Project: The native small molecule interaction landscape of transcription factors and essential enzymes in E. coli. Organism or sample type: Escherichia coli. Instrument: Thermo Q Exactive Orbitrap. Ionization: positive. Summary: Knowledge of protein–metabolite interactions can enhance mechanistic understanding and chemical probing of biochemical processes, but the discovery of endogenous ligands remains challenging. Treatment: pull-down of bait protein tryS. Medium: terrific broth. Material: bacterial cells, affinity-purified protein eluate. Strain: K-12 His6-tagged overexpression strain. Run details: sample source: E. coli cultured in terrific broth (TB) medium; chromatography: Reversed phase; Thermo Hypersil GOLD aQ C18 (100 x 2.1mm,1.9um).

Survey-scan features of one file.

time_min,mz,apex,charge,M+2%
8.51,704.529,4.4e5,-,-
8.51,249.253,3.0e5,-,-
8.53,674.519,7.0e6,1,8
8.53,690.513,3.9e6,1,-
8.53,118.157,1.7e6,-,-
8.55,630.492,5.2e6,1,-
8.55,646.487,2.8e6,1,-
8.55,118.087,1.6e6,-,-
8.55,602.461,1.5e6,1,-
8.55,616.477,6.5e5,-,-
8.55,551.354,6.2e5,-,-
8.55,639.406,3.6e5,-,-
8.55,833.635,3.4e5,-,-
8.55,117.986,2.8e5,-,-
8.57,586.466,2.1e6,1,-
8.57,611.354,1.2e6,-,-
8.57,807.620,1.1e6,-,-
8.57,235.139,9.0e5,-,-
8.57,558.435,7.2e5,-,-
8.57,655.381,5.1e5,-,-
8.59,223.254,8.1e5,-,-
8.61,791.625,1.0e6,1,-
8.61,924.735,1.0e6,-,-
8.61,317.210,8.5e5,-,-
8.61,333.204,4.5e5,-,-
8.61,950.749,2.7e5,-,-
8.61,307.258,2.4e5,-,-
8.61,781.569,1.9e5,-,-
8.63,285.172,4.4e5,-,-
8.63,1377.091,2.2e5,-,-
8.65,118.089,2.0e6,-,-
8.65,301.214,9.6e5,-,-
8.65,118.150,3.4e5,-,-
8.65,118.153,3.1e5,-,-
8.67,285.289,2.6e6,1,-
8.69,808.623,7.7e5,-,-
8.69,938.751,5.3e5,-,-
8.69,688.534,4.9e5,-,-
8.69,704.529,4.2e5,-,-
8.69,166.086,3.3e5,-,-
